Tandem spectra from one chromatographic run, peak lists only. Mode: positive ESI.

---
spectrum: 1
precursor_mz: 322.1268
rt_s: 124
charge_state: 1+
ms2:
  107.0727: 7
  108.0803: 5
  120.0803: 4
  138.0543: 2
  192.1008: 11
  202.0857: 4
  220.0947: 2
  234.1488: 2
  260.1264: 6
  262.1069: 4
  276.1215: 15
  278.1371: 19
  304.1165: 7
  322.1272: 100

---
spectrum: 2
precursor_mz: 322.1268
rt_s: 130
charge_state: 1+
ms2:
  107.0725: 2
  108.0802: 7
  120.0802: 4
  176.1058: 2
  192.1006: 3
  202.0849: 10
  220.0961: 6
  260.1273: 7
  276.1219: 26
  278.1379: 5
  287.0754: 2
  304.0813: 2
  304.1177: 5
  322.1272: 100

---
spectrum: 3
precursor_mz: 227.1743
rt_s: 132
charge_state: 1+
ms2:
  79.0540: 3
  96.0803: 21
  109.0641: 1
  113.1067: 5
  114.0907: 13
  121.0644: 2
  139.0383: 3
  149.0585: 1
  163.0744: 1
  167.0329: 3
  167.0692: 2
  195.0273: 1
  209.1637: 25
  227.1744: 100

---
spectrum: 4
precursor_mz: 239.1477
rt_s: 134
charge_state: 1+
ms2:
  87.0436: 1
  89.0593: 100
  98.0961: 1
  107.0698: 3
  133.0637: 1
  133.0853: 47
  151.0957: 3
  177.1118: 4
  179.0329: 1
  193.0480: 1
  195.1215: 3
  207.0754: 2
  211.1064: 1
  221.0937: 1

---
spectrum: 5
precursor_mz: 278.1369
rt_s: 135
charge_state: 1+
ms2:
  107.0727: 8
  120.0800: 2
  140.0701: 1
  153.0539: 1
  168.0644: 1
  183.0646: 1
  186.0758: 1
  225.0739: 1
  234.1477: 10
  243.0858: 3
  260.0552: 2
  260.0984: 1
  260.1273: 4
  278.1375: 100

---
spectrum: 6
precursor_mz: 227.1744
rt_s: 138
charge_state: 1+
ms2:
  96.0803: 20
  97.0643: 1
  113.1067: 4
  114.0908: 29
  121.0640: 3
  126.0540: 3
  149.0228: 1
  149.0592: 1
  167.0329: 3
  167.0694: 3
  195.0268: 1
  195.0761: 1
  209.1636: 27
  227.1743: 100

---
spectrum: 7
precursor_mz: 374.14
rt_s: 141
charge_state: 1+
ms2:
  237.0750: 24
  279.0513: 24
  279.0855: 36
  293.0639: 57
  293.0996: 33
  303.0853: 57
  307.0787: 23
  311.0728: 36
  311.1098: 33
  321.0949: 95
  339.0691: 86
  339.1068: 100
  339.1429: 24
  357.1159: 25

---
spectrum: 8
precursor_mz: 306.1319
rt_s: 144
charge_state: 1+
ms2:
  107.0726: 9
  146.0959: 5
  162.0912: 6
  186.1273: 3
  193.0488: 2
  202.0855: 3
  211.0597: 5
  218.1534: 5
  220.0960: 5
  230.1165: 25
  246.1123: 5
  262.1425: 18
  271.0796: 5
  306.1321: 100

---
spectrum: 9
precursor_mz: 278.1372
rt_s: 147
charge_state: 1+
ms2:
  85.0282: 1
  107.0726: 13
  120.0799: 2
  168.0647: 1
  171.0638: 3
  183.0644: 2
  192.1004: 1
  197.0794: 1
  234.1481: 32
  243.0846: 1
  246.0367: 1
  260.1263: 3
  260.1498: 1
  278.1372: 100

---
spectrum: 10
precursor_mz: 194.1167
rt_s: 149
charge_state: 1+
ms2:
  107.0488: 3
  134.0953: 1
  135.0435: 43
  141.9697: 1
  148.0749: 1
  148.1112: 1
  149.0592: 29
  162.0537: 1
  166.0853: 1
  170.9725: 1
  176.0699: 2
  176.1059: 1
  177.1118: 1
  194.1168: 100

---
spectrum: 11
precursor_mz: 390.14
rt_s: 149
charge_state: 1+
ms2:
  189.0535: 19
  233.0797: 19
  249.0741: 36
  281.1005: 37
  291.0846: 19
  295.0799: 21
  309.0957: 65
  323.0744: 36
  327.0696: 18
  327.1042: 22
  337.0895: 52
  337.1253: 23
  355.1009: 100
  355.1373: 19

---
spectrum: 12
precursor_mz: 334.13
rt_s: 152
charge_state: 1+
ms2:
  107.0725: 7
  120.0802: 19
  121.0880: 11
  153.0781: 12
  190.0853: 27
  204.1019: 14
  211.0598: 6
  230.1163: 29
  231.1248: 10
  288.1222: 7
  290.1375: 100
  299.0739: 7
  299.1106: 7
  334.1277: 79

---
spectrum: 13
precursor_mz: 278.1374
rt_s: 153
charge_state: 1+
ms2:
  107.0724: 16
  108.0804: 1
  120.0803: 2
  121.0880: 1
  168.0651: 1
  183.0642: 2
  192.1010: 2
  211.0601: 1
  234.1479: 47
  243.0851: 2
  260.0564: 1
  260.0911: 1
  260.1283: 2
  278.1374: 100

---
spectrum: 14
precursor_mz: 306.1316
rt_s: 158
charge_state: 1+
ms2:
  107.0724: 9
  146.0957: 4
  162.0905: 5
  176.1061: 7
  193.0486: 4
  202.0851: 20
  220.0962: 13
  225.0747: 4
  230.1157: 4
  246.1113: 5
  262.1432: 8
  271.0791: 7
  288.1228: 5
  306.1313: 100

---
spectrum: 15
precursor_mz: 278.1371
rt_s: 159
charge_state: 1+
ms2:
  107.0724: 19
  108.0801: 2
  120.0801: 3
  121.0880: 1
  192.1011: 2
  234.1478: 57
  243.0850: 1
  260.1262: 1
  278.1372: 100

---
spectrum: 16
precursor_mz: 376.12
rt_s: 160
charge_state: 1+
ms2:
  221.0454: 32
  267.0849: 41
  277.1047: 46
  281.0651: 43
  295.0792: 62
  295.1147: 43
  309.0589: 51
  313.0907: 53
  323.0740: 56
  323.1104: 54
  330.1320: 23
  341.0852: 100
  341.1205: 83
  359.0949: 26

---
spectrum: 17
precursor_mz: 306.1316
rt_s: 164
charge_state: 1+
ms2:
  107.0725: 11
  142.0492: 3
  146.0958: 3
  162.0908: 4
  176.1060: 6
  202.0853: 16
  211.0586: 3
  220.0961: 10
  230.1168: 4
  246.1112: 7
  253.0700: 2
  262.1421: 9
  271.0794: 4
  306.1317: 100

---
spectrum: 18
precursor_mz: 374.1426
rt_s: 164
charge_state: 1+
ms2:
  233.0800: 35
  261.0742: 34
  275.0892: 41
  279.0848: 32
  293.0642: 33
  293.1003: 72
  297.0593: 35
  311.0733: 31
  311.1104: 46
  321.0953: 61
  339.0671: 30
  339.1063: 100
  339.1401: 21
  357.1154: 51

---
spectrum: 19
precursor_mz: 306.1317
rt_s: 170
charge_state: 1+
ms2:
  107.0723: 10
  142.0489: 2
  171.0647: 2
  174.0903: 3
  176.1064: 9
  202.0853: 20
  211.0593: 3
  220.0959: 12
  246.1108: 7
  260.1266: 2
  262.1422: 5
  271.0789: 3
  288.1234: 3
  306.1317: 100

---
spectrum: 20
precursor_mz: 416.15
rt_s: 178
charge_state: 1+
ms2:
  130.1587: 70
  247.0583: 31
  275.0899: 29
  293.1001: 30
  317.1016: 41
  321.0959: 42
  335.0728: 42
  335.1115: 64
  349.0911: 28
  353.1228: 41
  363.1053: 58
  381.0784: 42
  381.1198: 100
  399.1268: 30

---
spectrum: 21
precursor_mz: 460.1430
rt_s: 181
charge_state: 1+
ms2:
  130.1584: 100
  153.0543: 17
  259.0948: 20
  319.0801: 28
  337.0895: 18
  361.0908: 24
  365.0851: 19
  379.0594: 17
  379.1005: 23
  379.1420: 16
  393.0801: 12
  407.0955: 27
  425.1065: 37
  460.1460: 28

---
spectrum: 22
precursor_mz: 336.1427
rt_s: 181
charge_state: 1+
ms2:
  107.0724: 23
  120.0800: 8
  192.1010: 32
  206.1168: 32
  241.0694: 2
  248.1632: 21
  260.1266: 14
  274.1429: 10
  287.0735: 2
  292.1526: 100
  301.0908: 2
  318.0982: 3
  318.1342: 3
  336.1422: 49

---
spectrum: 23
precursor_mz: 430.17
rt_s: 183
ms2:
  130.1584: 100
  289.0696: 24
  331.1159: 23
  335.0757: 29
  349.0905: 33
  349.1266: 32
  363.0691: 25
  367.1004: 24
  377.0826: 46
  377.1222: 27
  381.0808: 23
  395.0900: 56
  395.1408: 43
  413.1048: 30

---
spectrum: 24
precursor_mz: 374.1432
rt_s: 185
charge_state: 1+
ms2:
  221.0797: 54
  235.0593: 52
  253.0698: 60
  281.0638: 79
  295.0802: 67
  295.1161: 84
  305.0991: 50
  309.0584: 69
  313.0903: 83
  323.0732: 55
  323.1110: 74
  341.0898: 100
  341.1168: 94
  359.0942: 51

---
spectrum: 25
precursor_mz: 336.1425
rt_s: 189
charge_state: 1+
ms2:
  107.0726: 19
  153.0538: 4
  192.1010: 22
  206.1165: 43
  209.0429: 4
  248.1633: 29
  255.0844: 4
  260.1273: 20
  274.1423: 4
  283.0801: 5
  287.0743: 3
  292.1528: 100
  318.1327: 5
  336.1436: 45

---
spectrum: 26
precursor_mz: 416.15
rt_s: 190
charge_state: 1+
ms2:
  229.0852: 30
  275.0896: 36
  289.1053: 31
  293.1004: 33
  317.1000: 34
  321.0946: 36
  335.0738: 34
  335.1107: 78
  353.1220: 53
  363.1057: 62
  363.1432: 30
  381.0781: 33
  381.1179: 100
  399.1277: 30

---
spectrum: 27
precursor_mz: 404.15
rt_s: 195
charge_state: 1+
ms2:
  87.0437: 66
  217.0855: 40
  263.0904: 40
  291.0854: 52
  305.1003: 41
  309.0592: 42
  309.0945: 69
  323.0734: 47
  323.1114: 57
  341.1219: 49
  351.1054: 100
  351.1433: 41
  369.0786: 42
  369.1175: 95

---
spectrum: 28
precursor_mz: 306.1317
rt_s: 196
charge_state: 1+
ms2:
  165.0540: 2
  174.0903: 5
  176.1062: 13
  183.0647: 2
  193.0491: 2
  202.0852: 36
  211.0598: 3
  220.0959: 23
  229.0692: 1
  239.0540: 2
  253.1051: 2
  257.0628: 2
  271.0800: 4
  306.1319: 100

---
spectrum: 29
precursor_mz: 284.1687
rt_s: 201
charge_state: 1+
ms2:
  87.0436: 3
  89.0593: 17
  103.0385: 2
  117.0540: 100
  121.0855: 2
  131.0698: 2
  133.0853: 16
  161.0803: 6
  179.0909: 1
  207.1216: 2
  235.1164: 1
  267.1425: 21

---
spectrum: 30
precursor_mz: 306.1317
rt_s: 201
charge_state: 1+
ms2:
  176.1059: 8
  183.0643: 4
  193.0488: 4
  202.0852: 30
  211.0587: 9
  220.0959: 18
  225.0745: 4
  239.0535: 5
  253.0692: 4
  257.0649: 4
  271.0799: 8
  288.1212: 6
  288.1578: 4
  306.1319: 100

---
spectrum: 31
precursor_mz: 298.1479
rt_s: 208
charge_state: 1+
ms2:
  87.0438: 10
  103.0386: 15
  103.0749: 18
  117.0541: 100
  119.0700: 1
  147.0644: 2
  161.0802: 5
  177.0756: 1
  221.0998: 1
  223.1165: 8
  235.1163: 3
  263.0916: 1
  263.1270: 1
  281.1230: 4

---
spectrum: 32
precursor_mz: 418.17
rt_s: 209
ms2:
  277.1062: 47
  305.0996: 45
  323.0735: 45
  323.1107: 40
  333.0957: 40
  337.0888: 63
  337.1267: 51
  351.0685: 58
  355.1008: 47
  365.0856: 55
  365.1217: 74
  369.0793: 38
  383.0901: 100
  383.1382: 76

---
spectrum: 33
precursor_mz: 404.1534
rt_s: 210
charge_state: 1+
ms2:
  263.0903: 46
  277.1053: 36
  291.0841: 36
  295.0807: 39
  295.1172: 36
  305.0989: 44
  309.0947: 61
  323.1109: 63
  333.0943: 42
  341.1217: 46
  351.1055: 100
  351.1432: 55
  355.0638: 36
  369.1170: 81

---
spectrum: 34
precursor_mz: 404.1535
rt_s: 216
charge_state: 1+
ms2:
  207.1005: 32
  249.0744: 32
  263.0894: 56
  281.1004: 32
  291.0844: 49
  305.0998: 35
  309.0584: 37
  309.0945: 63
  323.1104: 51
  337.0904: 44
  341.1208: 33
  351.1055: 98
  351.1433: 33
  369.1160: 100

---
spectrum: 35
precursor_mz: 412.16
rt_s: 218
ms2:
  229.0862: 25
  271.0952: 37
  285.1117: 25
  289.1055: 29
  313.1420: 24
  331.1158: 44
  331.1531: 27
  349.1263: 43
  359.1115: 50
  359.1489: 25
  377.0833: 27
  377.1211: 100
  377.1599: 39
  395.1335: 57

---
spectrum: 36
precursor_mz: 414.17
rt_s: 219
ms2:
  273.0762: 33
  273.1103: 35
  301.1055: 35
  315.1206: 34
  319.0798: 36
  333.1319: 54
  351.1071: 37
  351.1439: 33
  361.0891: 33
  361.1269: 67
  379.0972: 45
  379.1374: 100
  397.1032: 37
  397.1543: 43

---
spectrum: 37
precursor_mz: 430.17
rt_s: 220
ms2:
  289.1063: 31
  317.1007: 37
  331.1161: 42
  335.0742: 37
  335.1049: 39
  349.0898: 33
  349.1275: 61
  359.1105: 33
  363.1068: 29
  377.0830: 32
  377.1217: 71
  395.0932: 49
  395.1363: 100
  413.1512: 38

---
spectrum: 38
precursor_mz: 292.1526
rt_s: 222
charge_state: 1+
ms2:
  107.0725: 23
  108.0801: 2
  120.0804: 3
  179.0696: 1
  183.0285: 1
  192.1010: 2
  197.0434: 4
  206.1168: 2
  211.0954: 1
  225.0753: 1
  248.1633: 43
  257.0645: 1
  257.1003: 1
  292.1528: 100

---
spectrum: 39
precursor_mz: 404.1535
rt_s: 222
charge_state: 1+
ms2:
  217.0855: 28
  263.0901: 32
  277.1047: 32
  291.0842: 41
  305.0999: 31
  309.0950: 49
  323.1112: 52
  337.0898: 44
  341.1231: 38
  351.1057: 92
  351.1430: 31
  355.1013: 29
  369.0777: 32
  369.1166: 100

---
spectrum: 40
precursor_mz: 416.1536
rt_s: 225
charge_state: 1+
ms2:
  87.0438: 11
  89.0594: 13
  103.0385: 100
  103.0750: 10
  147.0646: 11
  303.0840: 8
  321.0950: 9
  335.1107: 14
  349.0905: 7
  353.1215: 9
  363.1063: 9
  363.1445: 10
  381.1165: 20
  399.1263: 8

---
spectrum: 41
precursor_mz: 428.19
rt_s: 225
ms2:
  201.0901: 37
  305.0992: 40
  315.0845: 32
  329.0990: 33
  329.1370: 32
  333.0956: 42
  347.1104: 60
  357.1318: 44
  365.1219: 39
  375.1033: 54
  375.1439: 62
  393.1140: 100
  393.1624: 57
  411.1251: 45

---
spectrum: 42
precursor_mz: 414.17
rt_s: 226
ms2:
  301.1054: 44
  315.1207: 53
  319.0795: 42
  333.0950: 55
  333.1323: 70
  347.1124: 40
  351.1068: 56
  351.1410: 49
  361.0871: 50
  361.1285: 85
  379.1004: 99
  379.1377: 100
  397.1036: 48
  397.1475: 51

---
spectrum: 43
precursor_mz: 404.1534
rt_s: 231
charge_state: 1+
ms2:
  167.0696: 31
  189.0902: 32
  235.0954: 31
  291.0847: 42
  295.0793: 36
  305.1000: 45
  309.0950: 49
  323.1113: 49
  337.0900: 44
  341.0843: 33
  341.1230: 41
  351.1056: 99
  351.1428: 39
  369.1163: 100

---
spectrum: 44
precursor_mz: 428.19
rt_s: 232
ms2:
  243.1006: 37
  269.1156: 37
  315.0838: 36
  315.1203: 38
  333.0952: 41
  347.1113: 68
  347.1484: 44
  365.1209: 68
  375.1008: 50
  375.1466: 55
  379.1017: 37
  393.1129: 100
  393.1628: 61
  411.1254: 48

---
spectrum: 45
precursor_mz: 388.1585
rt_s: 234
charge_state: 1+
ms2:
  219.1011: 35
  247.0959: 45
  251.0911: 34
  261.1100: 35
  275.0902: 40
  293.1005: 50
  307.0789: 32
  307.1156: 59
  321.0950: 39
  325.1265: 37
  335.1105: 59
  335.1469: 39
  353.0841: 41
  353.1215: 100

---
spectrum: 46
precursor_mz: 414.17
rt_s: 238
ms2:
  273.1103: 40
  291.1209: 31
  301.1052: 37
  315.1210: 43
  319.0793: 33
  319.1161: 47
  333.0943: 34
  333.1316: 48
  351.1051: 36
  351.1434: 33
  361.1271: 71
  379.0993: 58
  379.1374: 100
  397.1537: 42

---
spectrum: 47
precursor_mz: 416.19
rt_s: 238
ms2:
  215.1063: 45
  247.0977: 39
  275.0904: 61
  289.1055: 51
  317.0999: 40
  321.0954: 80
  335.1108: 66
  345.1324: 39
  349.0904: 42
  353.1220: 53
  363.1040: 64
  363.1440: 76
  381.1151: 100
  381.1586: 69

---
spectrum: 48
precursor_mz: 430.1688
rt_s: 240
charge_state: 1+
ms2:
  229.0845: 37
  233.0803: 36
  289.1050: 38
  303.1207: 34
  317.1006: 48
  335.1105: 53
  349.1266: 72
  363.0697: 34
  363.1070: 38
  367.1378: 46
  377.1186: 88
  377.1589: 38
  395.0928: 45
  395.1335: 100

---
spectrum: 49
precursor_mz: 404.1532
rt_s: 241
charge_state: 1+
ms2:
  137.0591: 48
  221.0799: 47
  249.0748: 54
  263.0903: 55
  281.0995: 51
  291.0847: 75
  309.0952: 75
  323.1104: 82
  337.0901: 72
  341.1208: 61
  351.1054: 78
  351.1420: 56
  369.1165: 100
  369.1553: 69

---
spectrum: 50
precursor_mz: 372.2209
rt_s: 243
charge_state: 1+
ms2:
  87.0437: 2
  89.0594: 30
  103.0385: 2
  117.0541: 100
  131.0697: 1
  133.0853: 22
  161.0802: 10
  177.1113: 5
  249.1321: 2
  291.1206: 2
  319.1152: 1
  337.1261: 3
  355.1381: 1
  355.1949: 12

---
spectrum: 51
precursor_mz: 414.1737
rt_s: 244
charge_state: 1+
ms2:
  231.1002: 43
  273.1121: 39
  301.1052: 48
  315.1210: 47
  319.0793: 36
  319.1160: 44
  333.1312: 74
  351.1032: 41
  351.1437: 50
  361.1267: 84
  379.0951: 67
  379.1394: 100
  397.1017: 37
  397.1528: 47

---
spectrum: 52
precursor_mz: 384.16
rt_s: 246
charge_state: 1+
ms2:
  186.1116: 23
  215.1054: 26
  243.0999: 32
  271.0948: 24
  285.1108: 24
  289.1057: 32
  303.1209: 43
  317.1013: 25
  321.1315: 40
  331.1155: 45
  349.0893: 33
  349.1267: 100
  349.1636: 28
  367.1369: 47

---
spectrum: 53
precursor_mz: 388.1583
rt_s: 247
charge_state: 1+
ms2:
  186.1119: 36
  233.0795: 28
  247.0956: 41
  275.0894: 34
  293.1000: 56
  307.1155: 58
  321.0953: 34
  325.1260: 35
  335.1104: 53
  335.1479: 39
  339.1063: 30
  353.1209: 100
  353.1582: 40
  371.1323: 34

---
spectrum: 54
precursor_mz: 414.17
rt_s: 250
ms2:
  273.1106: 37
  287.1261: 34
  301.1056: 40
  315.1211: 37
  319.1165: 29
  333.0947: 28
  333.1316: 64
  347.1112: 37
  351.1425: 44
  361.1263: 57
  361.1642: 32
  379.0993: 56
  379.1372: 100
  397.1532: 32

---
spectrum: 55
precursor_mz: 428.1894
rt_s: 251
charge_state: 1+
ms2:
  255.1012: 38
  287.1262: 44
  319.1160: 39
  329.1371: 44
  333.0952: 44
  347.1120: 64
  347.1439: 58
  361.0880: 39
  365.1193: 62
  375.1009: 40
  375.1444: 85
  393.1106: 98
  393.1604: 100
  411.1219: 49

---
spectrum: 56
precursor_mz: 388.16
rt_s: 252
ms2:
  205.0863: 38
  219.1001: 30
  247.0955: 33
  275.0898: 45
  293.1001: 55
  307.1155: 62
  317.1372: 39
  321.0953: 38
  325.1261: 45
  335.1103: 54
  335.1472: 50
  353.1210: 100
  353.1588: 55
  371.1320: 40

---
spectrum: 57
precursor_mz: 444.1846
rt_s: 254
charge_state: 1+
ms2:
  111.0436: 67
  303.1212: 54
  317.1001: 39
  321.0951: 46
  331.1162: 60
  349.0889: 38
  349.1271: 50
  363.1032: 59
  363.1449: 66
  381.1123: 54
  391.0934: 64
  391.1398: 73
  409.1032: 100
  409.1572: 71

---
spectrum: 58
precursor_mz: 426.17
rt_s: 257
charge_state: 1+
ms2:
  257.1155: 27
  271.0954: 24
  285.1096: 35
  317.1372: 24
  331.1151: 45
  345.0954: 29
  345.1324: 43
  363.1426: 36
  373.1237: 43
  373.1635: 31
  391.0985: 27
  391.1379: 100
  391.1766: 26
  409.1507: 47

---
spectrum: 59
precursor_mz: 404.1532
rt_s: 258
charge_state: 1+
ms2:
  263.0906: 54
  281.0993: 41
  291.0847: 60
  309.0951: 48
  319.1160: 44
  323.1106: 73
  337.0895: 53
  341.1208: 55
  342.1694: 36
  351.1062: 56
  351.1413: 65
  355.1010: 39
  369.1158: 100
  369.1537: 40

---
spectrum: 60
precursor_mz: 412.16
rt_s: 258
ms2:
  271.0951: 27
  285.1098: 28
  289.1054: 33
  299.1263: 27
  317.0998: 29
  331.1154: 42
  331.1524: 42
  349.1267: 47
  359.1124: 43
  359.1480: 54
  363.1056: 28
  377.1209: 100
  377.1590: 74
  395.1291: 65

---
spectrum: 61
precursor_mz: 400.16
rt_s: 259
ms2:
  259.0950: 44
  287.0899: 32
  287.1265: 34
  305.1002: 43
  319.1159: 50
  319.1525: 34
  333.0948: 36
  337.1266: 51
  347.1105: 52
  347.1481: 55
  351.1065: 32
  365.1210: 100
  365.1593: 68
  383.1292: 47

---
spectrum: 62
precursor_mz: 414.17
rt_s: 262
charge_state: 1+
ms2:
  273.1107: 31
  291.1211: 26
  301.1055: 40
  315.1211: 24
  319.1162: 40
  333.1315: 49
  337.1266: 26
  347.1107: 26
  351.1422: 43
  361.1263: 68
  361.1642: 35
  379.0988: 35
  379.1371: 100
  397.1493: 38

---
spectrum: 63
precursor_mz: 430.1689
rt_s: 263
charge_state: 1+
ms2:
  87.0437: 6
  103.0385: 47
  103.0748: 7
  117.0541: 100
  147.0643: 6
  161.0807: 8
  303.1206: 6
  317.1006: 5
  335.1107: 6
  349.1275: 7
  363.1074: 6
  367.1366: 5
  377.1208: 8
  395.1321: 11

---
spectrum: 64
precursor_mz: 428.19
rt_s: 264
ms2:
  287.1262: 44
  315.1212: 44
  329.1370: 36
  333.0955: 46
  333.1288: 40
  347.1150: 56
  347.1441: 60
  361.1282: 45
  365.1192: 46
  375.1027: 37
  375.1443: 98
  393.1097: 100
  393.1602: 96
  411.1173: 55

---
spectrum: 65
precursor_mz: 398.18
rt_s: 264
ms2:
  215.1066: 28
  275.1259: 30
  285.1111: 36
  303.1208: 36
  317.0999: 28
  317.1369: 50
  321.1313: 31
  335.1140: 37
  335.1428: 36
  345.1322: 56
  363.1046: 51
  363.1430: 100
  381.1099: 35
  381.1568: 50

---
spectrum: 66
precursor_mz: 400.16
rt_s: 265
ms2:
  259.0943: 45
  273.1106: 31
  287.1261: 39
  291.1209: 32
  305.1003: 47
  319.1165: 55
  319.1530: 41
  333.0949: 36
  337.1267: 37
  347.1113: 53
  347.1481: 56
  365.1211: 100
  365.1591: 71
  383.1315: 50

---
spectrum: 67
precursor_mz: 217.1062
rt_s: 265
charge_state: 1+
ms2:
  83.0489: 16
  85.0646: 2
  87.0438: 2
  89.0230: 3
  89.0594: 10
  101.0593: 14
  111.0436: 58
  113.0591: 2
  127.0748: 4
  129.0541: 23
  155.0696: 100
  173.0801: 94
  199.0958: 10
  217.1062: 72

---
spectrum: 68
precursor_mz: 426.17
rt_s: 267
ms2:
  227.1057: 26
  271.0954: 27
  285.1107: 41
  287.1265: 24
  299.1262: 30
  303.1207: 27
  313.1047: 33
  331.1159: 40
  345.1317: 46
  363.1462: 32
  373.1237: 49
  373.1685: 39
  391.1375: 100
  409.1501: 48

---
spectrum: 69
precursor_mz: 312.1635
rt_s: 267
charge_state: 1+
ms2:
  117.0541: 100
  161.0951: 6
  193.0847: 6
  203.1058: 5
  231.1011: 12
  235.0949: 6
  249.1106: 22
  259.0957: 13
  277.1053: 33
  277.1417: 16
  280.0821: 6
  280.1197: 7
  295.1159: 39
  295.1485: 9

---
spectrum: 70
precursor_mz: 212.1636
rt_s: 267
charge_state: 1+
ms2:
  81.0697: 6
  87.0438: 13
  93.0695: 8
  97.0644: 100
  107.0851: 7
  109.1007: 21
  125.0956: 5
  135.0796: 5
  149.1321: 5
  159.1157: 5
  170.1170: 5
  177.1266: 11
  195.1370: 59
  212.1635: 69

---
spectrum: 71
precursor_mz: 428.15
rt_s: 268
ms2:
  273.1103: 43
  287.0900: 43
  287.1264: 47
  315.1212: 49
  329.1369: 44
  333.0948: 50
  333.1327: 46
  347.1102: 45
  347.1483: 70
  365.1197: 51
  375.1441: 76
  393.1085: 92
  393.1589: 100
  411.1726: 44

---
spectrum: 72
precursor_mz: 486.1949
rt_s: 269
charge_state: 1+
ms2:
  121.0642: 74
  177.0544: 68
  271.0953: 90
  327.1213: 74
  345.0950: 73
  345.1315: 77
  355.1166: 93
  373.1265: 68
  391.1383: 92
  401.1219: 67
  405.1546: 81
  419.0941: 79
  433.1502: 93
  451.1162: 100

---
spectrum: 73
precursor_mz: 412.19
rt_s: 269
ms2:
  243.0993: 40
  257.1155: 36
  271.0950: 45
  303.1210: 40
  313.1416: 36
  317.1007: 48
  331.1156: 43
  331.1524: 55
  349.1263: 52
  359.1113: 52
  359.1493: 73
  377.1206: 100
  377.1594: 85
  395.1288: 70

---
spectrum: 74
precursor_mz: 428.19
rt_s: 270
ms2:
  269.1153: 45
  315.0857: 36
  315.1190: 36
  329.1367: 42
  333.0993: 39
  333.1320: 36
  347.1112: 46
  347.1479: 63
  365.1193: 52
  365.1594: 36
  375.1010: 37
  375.1445: 83
  393.1070: 73
  393.1588: 100

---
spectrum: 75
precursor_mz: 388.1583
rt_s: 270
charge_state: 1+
ms2:
  205.0845: 34
  219.0998: 37
  265.1056: 36
  275.0899: 49
  289.1056: 34
  293.0999: 59
  307.1158: 45
  321.0949: 41
  325.1269: 47
  335.1105: 57
  335.1475: 34
  339.1066: 36
  353.1213: 100
  353.1588: 52

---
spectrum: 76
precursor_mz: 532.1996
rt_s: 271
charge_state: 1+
ms2:
  83.0489: 11
  85.0282: 9
  99.0435: 7
  111.0434: 4
  115.0383: 3
  129.0542: 11
  170.0805: 12
  193.0488: 4
  198.0748: 34
  229.0693: 36
  241.0846: 4
  298.1263: 12
  326.1219: 100
  497.1290: 9

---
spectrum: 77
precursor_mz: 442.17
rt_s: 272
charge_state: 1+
ms2:
  301.1051: 62
  315.1207: 51
  329.1019: 54
  329.1317: 47
  343.1526: 51
  347.1112: 69
  361.1264: 74
  361.1643: 45
  379.1369: 66
  389.1137: 63
  389.1628: 86
  407.1302: 100
  407.1713: 58
  425.1399: 63

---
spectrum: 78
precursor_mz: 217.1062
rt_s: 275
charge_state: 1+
ms2:
  83.0489: 15
  83.0852: 2
  85.0644: 3
  87.0438: 2
  89.0229: 3
  89.0594: 10
  101.0593: 15
  111.0435: 59
  127.0748: 5
  129.0540: 24
  155.0695: 100
  173.0800: 91
  199.0955: 12
  217.1062: 68

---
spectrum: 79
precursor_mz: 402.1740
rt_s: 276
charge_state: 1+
ms2:
  247.0957: 38
  261.0760: 38
  261.1099: 43
  275.0901: 38
  289.1053: 58
  307.0793: 36
  307.1156: 61
  317.1003: 35
  321.1311: 49
  335.1105: 49
  339.1426: 46
  349.1263: 67
  367.0960: 40
  367.1372: 100

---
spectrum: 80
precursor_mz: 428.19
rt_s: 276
ms2:
  273.1106: 36
  287.1260: 43
  301.1419: 33
  315.1208: 44
  329.1367: 33
  333.0943: 36
  333.1320: 41
  347.1481: 53
  361.1265: 36
  365.1196: 39
  375.1436: 75
  393.1068: 64
  393.1569: 100
  411.1184: 34

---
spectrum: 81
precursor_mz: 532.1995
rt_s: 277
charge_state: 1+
ms2:
  83.0489: 9
  85.0282: 8
  101.0231: 3
  109.0643: 2
  111.0436: 4
  129.0540: 8
  170.0801: 10
  198.0751: 29
  229.0695: 40
  298.1266: 13
  308.1118: 4
  313.1032: 2
  326.1220: 100
  532.1947: 2

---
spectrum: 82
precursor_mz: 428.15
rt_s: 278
ms2:
  287.1262: 34
  315.0843: 32
  315.1212: 50
  329.1364: 42
  333.1310: 41
  347.1106: 32
  347.1478: 65
  361.1278: 34
  365.1198: 41
  365.1629: 31
  375.1436: 66
  393.1064: 57
  393.1569: 100
  411.1212: 33

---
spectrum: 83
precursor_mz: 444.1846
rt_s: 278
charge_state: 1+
ms2:
  99.0435: 46
  303.1206: 44
  331.1152: 59
  335.1110: 45
  349.0905: 53
  349.1259: 51
  359.1107: 48
  363.1042: 43
  363.1423: 81
  377.1252: 48
  381.1573: 56
  391.1367: 74
  409.1079: 52
  409.1513: 100

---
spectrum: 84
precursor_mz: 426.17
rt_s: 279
ms2:
  271.1309: 32
  285.1108: 38
  299.1262: 33
  313.1049: 43
  327.1214: 35
  331.1155: 51
  345.1313: 54
  345.1684: 35
  363.1431: 66
  373.1248: 71
  373.1624: 45
  391.1367: 100
  391.1845: 45
  409.1483: 78

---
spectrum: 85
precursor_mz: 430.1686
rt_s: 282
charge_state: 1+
ms2:
  117.0540: 100
  247.0950: 46
  289.1053: 48
  303.1212: 43
  317.1004: 54
  335.1105: 63
  349.1267: 76
  363.1062: 64
  367.1372: 43
  377.1173: 70
  377.1626: 50
  381.1163: 43
  395.1291: 94
  395.1703: 45

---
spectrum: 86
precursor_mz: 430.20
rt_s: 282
ms2:
  117.0541: 90
  247.0957: 49
  289.1053: 50
  317.0998: 55
  335.1104: 65
  349.1266: 67
  363.1056: 46
  367.1377: 48
  377.1198: 62
  377.1609: 47
  381.1154: 52
  395.1304: 100
  395.1796: 46
  413.1434: 43

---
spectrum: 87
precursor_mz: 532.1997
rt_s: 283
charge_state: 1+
ms2:
  83.0492: 10
  111.0434: 11
  129.0539: 11
  153.0540: 5
  165.0905: 5
  167.0699: 5
  170.0798: 10
  181.0488: 5
  198.0750: 28
  217.0855: 6
  229.0691: 43
  298.1275: 11
  326.1218: 100
  479.1874: 5

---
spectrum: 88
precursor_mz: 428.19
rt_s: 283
ms2:
  245.1158: 37
  273.1105: 33
  287.1263: 39
  315.1209: 55
  329.1365: 40
  333.0953: 37
  333.1317: 53
  347.1480: 49
  361.0887: 35
  361.1277: 33
  365.1206: 49
  375.1422: 73
  393.1090: 56
  393.1554: 100

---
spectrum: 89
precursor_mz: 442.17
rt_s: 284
ms2:
  257.1152: 41
  283.1308: 42
  301.1054: 45
  329.0993: 40
  329.1365: 41
  347.1129: 49
  347.1484: 42
  361.1271: 53
  379.1364: 61
  389.1151: 56
  389.1617: 65
  407.1245: 100
  407.1705: 71
  425.1371: 67

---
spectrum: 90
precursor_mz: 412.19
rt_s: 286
ms2:
  271.0963: 26
  299.1260: 31
  303.1213: 27
  317.1002: 37
  317.1371: 39
  331.1158: 36
  331.1528: 52
  349.1263: 42
  359.1102: 36
  359.1472: 55
  377.1204: 76
  377.1587: 100
  395.1256: 39
  395.1768: 42

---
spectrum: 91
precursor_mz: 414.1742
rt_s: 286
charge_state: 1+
ms2:
  273.1104: 40
  287.1263: 31
  301.1052: 40
  315.1212: 29
  319.1161: 52
  333.1315: 49
  347.1109: 29
  351.1426: 50
  361.1263: 58
  361.1635: 38
  365.1212: 30
  379.1361: 100
  379.1823: 37
  397.1505: 37

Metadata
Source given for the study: environmental samples
Instrument: Q Exactive
Preparation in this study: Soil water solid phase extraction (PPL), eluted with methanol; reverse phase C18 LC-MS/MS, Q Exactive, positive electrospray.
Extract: solid phase extraction (PPL), methanol
Setting: Amazon rain-forest soil
Method: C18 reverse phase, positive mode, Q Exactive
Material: soil dissolved organic matter
Study: Soil DOM
Repository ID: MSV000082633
